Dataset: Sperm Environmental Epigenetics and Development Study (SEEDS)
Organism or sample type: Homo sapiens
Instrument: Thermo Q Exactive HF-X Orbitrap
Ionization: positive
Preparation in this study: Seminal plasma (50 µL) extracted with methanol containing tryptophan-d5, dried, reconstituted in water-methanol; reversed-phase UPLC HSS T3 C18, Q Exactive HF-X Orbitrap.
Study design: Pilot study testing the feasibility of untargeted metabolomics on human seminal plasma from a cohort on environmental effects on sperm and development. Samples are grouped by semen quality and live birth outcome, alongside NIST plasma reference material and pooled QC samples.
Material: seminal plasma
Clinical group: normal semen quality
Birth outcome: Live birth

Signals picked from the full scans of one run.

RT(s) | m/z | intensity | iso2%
384 | 723.356 | 1.5e7 | -
384 | 752.768 | 1.4e7 | -
384 | 724.158 | 1.0e7 | -
384 | 903.944 | 9.5e6 | -
384 | 577.623 | 1.7e6 | -
384 | 209.078 | 1.2e6 | -
385 | 694.746 | 2.1e6 | -
385 | 415.219 | 1.1e6 | -
387 | 171.099 | 3.8e6 | -
387 | 83.022 | 1.6e6 | -
387 | 421.306 | 1.6e6 | -
388 | 173.029 | 2.0e7 | -
388 | 163.977 | 2.0e7 | -
388 | 132.958 | 1.3e7 | -
388 | 166.985 | 9.4e6 | -
388 | 140.068 | 4.7e6 | -
388 | 125.039 | 4.6e6 | -
388 | 486.026 | 2.6e6 | -
388 | 486.277 | 2.4e6 | -
388 | 482.026 | 1.6e6 | -
390 | 118.979 | 1.1e7 | -
390 | 122.975 | 1.1e6 | -
391 | 931.281 | 2.5e6 | -
391 | 710.355 | 1.5e6 | -
391 | 710.155 | 1.2e6 | -
393 | 622.323 | 2.4e6 | -
394 | 371.192 | 2.1e7 | -
394 | 698.354 | 2.2e6 | -
394 | 363.716 | 1.4e6 | -
394 | 129.066 | 1.1e6 | -
398 | 563.308 | 3.9e6 | -
399 | 636.654 | 2.3e7 | -
399 | 243.134 | 1.2e7 | -
399 | 661.310 | 1.1e7 | -
399 | 165.089 | 2.1e6 | -
399 | 486.780 | 1.9e6 | -
399 | 569.294 | 1.6e6 | -
399 | 260.217 | 1.3e6 | -
399 | 122.975 | 1.1e6 | -
399 | 954.478 | 1.1e6 | -
399 | 621.991 | 1.1e6 | -
401 | 547.083 | 2.6e7 | -
401 | 173.029 | 1.9e7 | -
401 | 546.882 | 1.9e7 | -
401 | 479.312 | 4.6e6 | -
401 | 488.276 | 4.2e6 | -
401 | 85.028 | 3.2e6 | -
402 | 196.003 | 1.3e7 | -
404 | 805.401 | 3.0e6 | -
404 | 805.602 | 2.2e6 | -
404 | 215.125 | 1.7e6 | -
404 | 481.565 | 1.1e6 | -
407 | 636.654 | 1.4e7 | -
407 | 120.081 | 7.9e6 | -
407 | 637.322 | 7.7e6 | -
407 | 715.760 | 2.9e6 | -
407 | 715.961 | 2.8e6 | -
407 | 716.162 | 2.2e6 | -
407 | 715.560 | 1.8e6 | -
408 | 769.374 | 8.2e6 | -
408 | 490.291 | 3.8e6 | -
408 | 621.515 | 1.4e6 | -
408 | 621.715 | 1.2e6 | -
408 | 777.144 | 1.0e6 | -
410 | 776.790 | 1.2e7 | -
410 | 776.589 | 1.1e7 | -
410 | 776.990 | 1.0e7 | -
410 | 647.493 | 9.5e6 | -
410 | 647.325 | 8.4e6 | -
410 | 776.389 | 6.2e6 | -
410 | 777.191 | 5.5e6 | -
410 | 554.994 | 5.3e6 | -
410 | 555.137 | 5.0e6 | -
410 | 502.214 | 3.6e6 | -
410 | 555.281 | 3.1e6 | -
410 | 554.851 | 2.2e6 | -
410 | 298.188 | 1.3e6 | -
410 | 122.975 | 1.2e6 | -
411 | 479.312 | 9.2e6 | -
411 | 704.631 | 2.0e6 | -
411 | 486.780 | 1.4e6 | -
413 | 231.154 | 2.6e6 | -
415 | 139.073 | 2.0e7 | -
415 | 752.564 | 2.0e6 | -
415 | 752.765 | 1.7e6 | -
416 | 196.003 | 1.4e7 | -
416 | 215.125 | 4.2e6 | -
416 | 284.185 | 1.4e6 | -
418 | 173.029 | 2.2e7 | -
418 | 691.110 | 2.1e7 | -
418 | 163.977 | 2.0e7 | -
418 | 465.259 | 9.4e6 | -
418 | 134.118 | 9.4e6 | -
418 | 136.990 | 5.3e6 | -
418 | 304.680 | 3.6e6 | -
418 | 677.836 | 1.1e6 | -
419 | 358.197 | 1.2e7 | -
419 | 486.276 | 3.1e6 | -
419 | 486.026 | 2.8e6 | -
419 | 229.155 | 1.9e6 | -
419 | 243.134 | 1.6e6 | -
419 | 129.091 | 1.3e6 | -
421 | 300.217 | 4.0e6 | -
421 | 458.177 | 3.6e6 | -
421 | 240.159 | 3.0e6 | -
421 | 605.055 | 2.6e6 | -
421 | 605.306 | 1.9e6 | -
421 | 231.688 | 1.6e6 | -
421 | 604.803 | 1.5e6 | -
422 | 272.185 | 7.1e6 | -
422 | 448.934 | 1.3e6 | -
422 | 501.032 | 1.3e6 | -
426 | 708.630 | 6.2e6 | -
426 | 708.380 | 4.0e6 | -
426 | 567.306 | 3.3e6 | -
426 | 567.106 | 3.0e6 | -
426 | 567.507 | 2.3e6 | -
426 | 566.905 | 2.2e6 | -
426 | 778.400 | 1.5e6 | -
426 | 122.975 | 1.4e6 | -
426 | 149.011 | 1.3e6 | -
427 | 163.977 | 2.0e7 | -
427 | 132.958 | 1.3e7 | -
427 | 254.162 | 1.1e7 | -
427 | 563.308 | 8.0e6 | -
427 | 438.249 | 6.1e6 | -
427 | 193.084 | 4.5e6 | -
427 | 486.528 | 3.2e6 | -
427 | 486.780 | 3.2e6 | -
427 | 565.324 | 2.5e6 | -
427 | 486.026 | 2.5e6 | -
429 | 173.029 | 2.2e7 | -
429 | 196.003 | 1.5e7 | -
429 | 166.985 | 1.1e7 | -
429 | 134.996 | 9.7e6 | -
429 | 593.318 | 4.3e6 | -
429 | 703.359 | 3.3e6 | -
429 | 232.696 | 3.2e6 | -
429 | 656.730 | 2.6e6 | -
429 | 656.930 | 1.8e6 | -
429 | 504.271 | 1.6e6 | -
430 | 241.167 | 3.4e6 | -
430 | 590.297 | 1.8e6 | -
432 | 232.162 | 2.6e6 | -
433 | 749.558 | 1.5e7 | -
433 | 749.391 | 1.2e7 | -
433 | 642.623 | 9.1e6 | -
433 | 633.330 | 8.0e6 | -
433 | 642.766 | 8.0e6 | -
433 | 553.914 | 7.2e6 | -
433 | 255.170 | 5.1e6 | -
433 | 642.909 | 5.0e6 | -
433 | 749.224 | 4.7e6 | -
433 | 562.420 | 3.7e6 | -
433 | 288.175 | 1.3e6 | -
435 | 633.043 | 2.8e7 | -
435 | 885.057 | 2.0e7 | -
435 | 632.471 | 1.8e7 | -
435 | 633.187 | 1.6e7 | -
435 | 749.893 | 7.0e6 | -
435 | 642.479 | 6.8e6 | -
435 | 899.269 | 5.6e6 | -
435 | 394.259 | 4.6e6 | -
435 | 899.069 | 4.3e6 | -
435 | 899.670 | 3.1e6 | -
435 | 874.054 | 2.4e6 | -
435 | 746.868 | 2.0e6 | -
435 | 751.559 | 1.7e6 | -
435 | 898.869 | 1.6e6 | -
435 | 644.337 | 1.5e6 | -
435 | 448.262 | 1.1e6 | -
436 | 745.387 | 1.5e7 | -
436 | 794.203 | 1.4e7 | -
436 | 794.003 | 1.3e7 | -
436 | 794.404 | 1.1e7 | -
436 | 894.263 | 1.1e7 | -
436 | 745.219 | 1.1e7 | -
436 | 479.275 | 1.0e7 | -
436 | 745.721 | 8.7e6 | -
436 | 894.463 | 8.5e6 | -
436 | 894.062 | 8.5e6 | -
436 | 794.605 | 6.2e6 | -
436 | 894.664 | 5.6e6 | -
436 | 639.047 | 5.6e6 | -
436 | 639.190 | 5.1e6 | -
436 | 638.903 | 4.7e6 | -
436 | 639.333 | 3.8e6 | -
436 | 893.862 | 3.8e6 | -
436 | 899.470 | 3.2e6 | -
436 | 662.338 | 2.9e6 | -
436 | 559.292 | 1.9e6 | -
436 | 559.166 | 1.6e6 | -
436 | 849.417 | 1.4e6 | -
436 | 751.391 | 1.4e6 | -
436 | 644.194 | 1.0e6 | -
438 | 479.311 | 1.9e7 | -
438 | 616.525 | 1.7e7 | -
438 | 616.124 | 1.2e7 | -
438 | 616.726 | 9.8e6 | -
438 | 211.144 | 8.9e6 | -
